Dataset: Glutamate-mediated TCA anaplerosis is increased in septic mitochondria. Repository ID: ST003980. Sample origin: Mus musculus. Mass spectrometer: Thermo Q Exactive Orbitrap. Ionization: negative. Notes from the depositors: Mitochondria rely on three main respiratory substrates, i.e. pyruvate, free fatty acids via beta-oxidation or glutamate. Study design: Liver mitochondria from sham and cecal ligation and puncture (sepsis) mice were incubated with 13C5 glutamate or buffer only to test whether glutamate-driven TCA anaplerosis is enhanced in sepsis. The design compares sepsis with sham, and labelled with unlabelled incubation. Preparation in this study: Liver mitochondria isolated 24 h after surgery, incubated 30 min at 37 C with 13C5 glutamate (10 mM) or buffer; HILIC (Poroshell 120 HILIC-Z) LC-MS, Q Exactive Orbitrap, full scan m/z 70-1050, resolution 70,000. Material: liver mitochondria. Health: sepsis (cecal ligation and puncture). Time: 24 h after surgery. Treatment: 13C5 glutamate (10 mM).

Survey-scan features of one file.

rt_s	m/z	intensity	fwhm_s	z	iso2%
1874	582.380	9.2e5	127	-	-
1874	220.148	4.1e5	8	1	-
1874	407.330	2.0e5	8	-	-
1876	526.461	5.8e5	15	1	-
1876	321.245	5.3e5	7	1	-
1876	422.341	2.1e5	7	-	-
1876	301.167	3.2e5	7	-	-
1876	332.272	2.2e5	11	-	-
1878	417.212	4.6e5	18	1	-
1878	316.148	2.7e5	10	1	-
1879	331.269	1.3e6	38	-	-
1879	295.229	5.6e5	8	1	-
1879	346.251	2.9e5	6	1	-
1879	417.335	8.7e5	8	1	-
1880	415.356	2.3e6	8	1	4
1880	225.198	2.5e5	6	-	-
1880	299.271	2.3e5	11	-	-
1882	535.306	1.8e6	5	1	5
1882	583.383	3.0e5	98	-	-
1882	585.307	2.0e5	5	-	-
1883	374.283	3.1e5	15	1	-
1883	301.161	1.5e6	7	1	-
1883	436.285	3.7e5	63	1	-
1885	331.265	4.3e6	11	-	-
1885	498.265	2.7e6	18	1	4
1885	440.351	2.4e5	7	-	-
1886	321.212	4.8e5	5	1	-
1886	475.268	3.3e5	19	-	-
1887	332.268	1.1e6	11	1	-
1888	248.203	2.8e5	7	-	-
1888	393.287	2.2e5	102	-	-
1888	275.203	3.0e6	6	1	-
1889	474.265	1.3e6	20	-	-
1890	353.217	3.9e5	8	1	-
1890	311.260	2.4e5	8	1	-
1890	446.293	8.5e5	7	1	-
1891	299.260	4.4e5	7	1	-
1891	487.414	3.4e5	8	1	-
1892	600.333	1.2e6	23	1	-
1892	522.265	4.1e5	16	-	-
1892	346.288	2.8e5	29	-	-
1892	443.303	2.5e5	5	-	-
1892	425.377	1.4e6	7	1	-
1893	392.294	1.3e6	159	-	-
1894	400.287	3.3e5	7	-	-
1895	485.434	3.5e5	8	1	-
1895	496.414	2.4e5	6	1	-
1895	333.206	5.2e5	6	1	-
1898	123.012	2.0e5	64	-	-
1898	345.284	1.4e6	64	-	-
1898	371.318	3.8e5	6	1	-
1898	357.313	2.2e5	11	-	-
1899	576.333	2.1e6	25	1	-
1900	759.665	6.2e5	8	1	17
1900	266.214	3.5e5	7	-	-
1901	509.396	7.5e5	6	1	-
1901	313.240	2.1e5	6	-	-
1902	254.250	4.6e6	6	1	-
1902	125.097	8.0e5	7	-	-
1902	212.166	6.5e5	6	-	-
1902	356.301	3.2e5	27	-	-
1902	873.748	5.0e5	9	1	21
1902	773.680	3.7e5	8	1	-
1904	417.335	4.6e5	9	1	-
1904	299.260	3.7e5	7	1	-
1904	305.024	2.0e5	100	-	-
1906	283.276	1.2e6	7	1	-
1906	441.205	5.3e5	5	1	-
1906	554.456	4.9e5	8	1	-
1906	415.319	2.6e5	36	-	-
1907	270.253	1.1e6	13	1	-
1907	494.435	3.2e5	7	1	-
1908	355.298	1.4e6	29	-	-
1908	359.297	2.7e5	15	1	-
1909	443.340	2.3e5	14	1	-
1909	239.203	9.1e5	11	1	-
1909	806.496	5.1e5	52	1	14
1909	792.574	2.4e5	186	-	-
1911	228.206	2.4e5	7	-	-
1911	745.649	4.5e5	6	1	12
1911	859.733	3.2e5	8	1	-
1912	371.329	4.3e5	8	1	-
1912	568.544	4.2e5	11	1	-
1912	495.380	3.2e5	6	1	-
1912	346.288	2.3e5	16	-	-
1912	240.234	1.7e6	6	1	-
1912	331.269	1.2e6	42	1	5
1912	309.187	6.3e5	6	1	-
1913	336.375	1.3e6	5	1	-
1913	223.029	6.3e5	6	-	-
1913	415.356	5.1e5	8	1	-
1913	239.061	4.1e5	8	-	-
1913	335.369	3.1e5	6	-	-
1913	277.218	2.3e5	8	-	-
1914	586.648	3.4e5	6	1	-
1915	256.379	4.2e5	6	-	-
1915	252.360	1.5e6	6	-	-
1915	553.336	3.9e5	25	-	-
1915	788.543	3.6e5	133	-	-
1915	256.376	3.0e5	7	-	-
